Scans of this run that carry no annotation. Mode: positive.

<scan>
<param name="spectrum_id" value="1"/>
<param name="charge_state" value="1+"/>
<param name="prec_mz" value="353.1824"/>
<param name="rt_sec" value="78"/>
<mz>57.9393 72.0810 81.9334 83.0714 97.0883 130.0869 133.9181 136.0761 150.8656 176.9261 207.1131 222.1237 253.1304 350.9327 353.1827</mz>
<rel_int>26 38 27 29 27 30 28 83 30 33 42 38 57 33 1000</rel_int>
</scan>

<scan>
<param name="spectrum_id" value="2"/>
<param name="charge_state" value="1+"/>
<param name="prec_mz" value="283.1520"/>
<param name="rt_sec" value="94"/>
<mz>57.0704 66.0789 70.0655 73.0287 84.0808 87.0442 89.0598 90.9607 91.8922 99.0443 123.0806 133.0865 134.0965 135.9195 182.0233 183.1135 203.1191 211.2198 212.0430 217.0452 227.9044 239.1490 248.1341 255.1941 260.8434 283.1520</mz>
<rel_int>25 23 31 56 30 50 91 31 54 45 28 58 33 27 30 33 31 28 31 31 28 57 29 28 32 1000</rel_int>
</scan>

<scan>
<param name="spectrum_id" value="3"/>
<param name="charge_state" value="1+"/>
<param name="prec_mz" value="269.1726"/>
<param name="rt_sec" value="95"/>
<mz>58.9159 70.0655 81.0702 89.9737 95.0855 103.0390 109.0654 123.0809 128.0534 223.0717 241.2418 251.1400 269.1726</mz>
<rel_int>32 41 42 37 39 40 55 62 42 64 45 50 1000</rel_int>
</scan>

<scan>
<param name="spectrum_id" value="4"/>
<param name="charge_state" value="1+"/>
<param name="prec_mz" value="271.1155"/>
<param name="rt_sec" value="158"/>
<mz>55.0547 72.0811 85.0650 95.0857 99.0441 101.0598 109.0649 111.0807 116.0708 123.0806 127.0755 133.1014 135.0807 153.0913 155.1071 159.0806 172.0256 173.1076 177.0912 180.1022 184.1701 192.1385 193.1227 198.1131 219.1017 226.1073 237.1122 271.1154</mz>
<rel_int>42 42 39 42 53 40 41 50 37 60 39 43 55 39 39 39 41 105 49 90 48 45 53 37 40 46 44 1000</rel_int>
</scan>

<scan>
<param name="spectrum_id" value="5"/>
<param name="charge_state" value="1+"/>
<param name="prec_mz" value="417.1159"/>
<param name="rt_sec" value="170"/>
<mz>70.0655 84.0809 86.0965 89.0598 95.0493 97.0650 99.0442 109.0648 116.0708 117.0913 127.0754 129.0551 130.0656 133.0862 139.0753 144.1017 152.0716 153.0914 155.1068 163.1140 165.0910 165.9678 191.1180 220.0342 235.8728 274.1783 325.1808 417.1155</mz>
<rel_int>90 96 101 140 74 81 78 66 96 80 57 57 63 59 60 45 49 63 83 49 77 48 48 136 55 48 46 1000</rel_int>
</scan>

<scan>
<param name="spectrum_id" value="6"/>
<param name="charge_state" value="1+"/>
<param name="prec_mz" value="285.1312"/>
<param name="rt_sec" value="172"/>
<mz>55.0548 71.0494 81.0702 87.0442 95.0492 95.0856 97.0650 99.0442 101.0599 105.0702 107.0857 109.0649 111.0806 123.0807 125.0599 126.0553 141.0914 163.1118 165.0911 168.1017 187.1233 209.1174 233.1174 249.1490 249.1851 251.1281 269.1389 285.1312</mz>
<rel_int>132 111 108 103 115 168 159 167 262 112 129 120 149 206 97 99 151 102 114 144 130 112 115 159 106 129 107 1000</rel_int>
</scan>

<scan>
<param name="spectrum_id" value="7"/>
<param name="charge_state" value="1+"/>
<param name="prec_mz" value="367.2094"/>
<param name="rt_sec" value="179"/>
<mz>81.0337 81.0700 83.0493 84.0809 86.0966 91.8905 93.0700 95.0493 95.0856 99.0441 101.0600 105.0701 109.0650 116.0707 123.0808 125.0965 126.0917 127.0755 141.0916 149.0963 165.0913 191.1184 207.1135 211.0943 251.1393 333.2076 349.1991 367.2091</mz>
<rel_int>46 42 38 38 50 49 46 48 59 71 39 44 40 83 60 40 43 44 44 43 42 75 48 46 38 37 74 1000</rel_int>
</scan>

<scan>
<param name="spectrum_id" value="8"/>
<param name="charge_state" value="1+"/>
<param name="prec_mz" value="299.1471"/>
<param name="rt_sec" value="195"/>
<mz>87.0442 88.0759 89.0598 93.0700 97.0649 99.0442 101.0599 107.0493 107.0856 109.1012 116.0708 119.0859 123.0809 127.0759 130.0655 133.0864 133.1015 148.0758 179.1067 182.1180 183.1019 205.1224 241.0979 247.1324 265.1438 283.1082 283.1753 299.1468</mz>
<rel_int>50 82 116 49 88 72 56 77 81 75 51 45 59 48 76 72 57 50 47 115 79 45 80 55 91 46 55 1000</rel_int>
</scan>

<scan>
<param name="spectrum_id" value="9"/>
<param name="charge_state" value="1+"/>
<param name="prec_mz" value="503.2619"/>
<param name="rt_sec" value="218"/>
<mz>55.9176 81.0701 86.0964 89.0599 95.0856 97.0648 109.0652 119.0859 121.0649 121.1017 133.1019 142.8674 149.9469 180.1022 190.7926 287.0159 438.0329 503.2616</mz>
<rel_int>45 61 66 62 78 69 64 52 53 57 62 52 53 102 50 52 53 1000</rel_int>
</scan>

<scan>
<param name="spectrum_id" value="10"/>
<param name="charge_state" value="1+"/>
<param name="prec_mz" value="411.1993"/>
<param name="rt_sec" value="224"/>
<mz>59.0496 66.9958 71.0495 81.0702 85.0649 86.0966 89.0598 93.0699 95.0494 95.0858 99.0442 107.0856 109.0649 109.1014 111.9530 123.0806 125.0964 131.0858 133.1017 145.1014 149.1330 163.1117 193.0602 233.0797 295.1512 357.2422 368.0602 411.1993</mz>
<rel_int>58 44 54 48 86 46 43 77 44 70 62 40 67 60 37 48 93 62 77 59 44 52 38 53 52 43 41 1000</rel_int>
</scan>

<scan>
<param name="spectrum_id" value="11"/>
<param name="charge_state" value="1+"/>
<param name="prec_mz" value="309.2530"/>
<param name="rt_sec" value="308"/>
<mz>69.0704 69.9983 71.0858 81.0701 90.9767 93.0697 95.0855 99.0441 106.9508 111.1169 125.0963 129.8723 173.8730 293.2106 309.2520</mz>
<rel_int>87 50 72 82 107 72 75 67 101 63 94 57 86 80 1000</rel_int>
</scan>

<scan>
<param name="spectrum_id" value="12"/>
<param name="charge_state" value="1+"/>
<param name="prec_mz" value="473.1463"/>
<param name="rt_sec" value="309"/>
<mz>51.9058 64.9779 66.9966 81.0702 90.9771 91.8915 114.0142 120.0132 128.9144 139.1124 171.8017 196.9207 200.9532 237.9316 265.8923 297.3674 306.0418 317.7144 382.8920 409.1133 473.1471</mz>
<rel_int>45 91 47 57 54 130 48 51 52 59 55 56 120 55 62 63 55 58 57 67 1000</rel_int>
</scan>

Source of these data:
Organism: Homo sapiens
Acquired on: Q Exactive
Study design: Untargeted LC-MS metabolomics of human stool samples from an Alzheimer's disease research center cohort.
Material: stool
Title: U19 Stanford ADRC Samples
Accession: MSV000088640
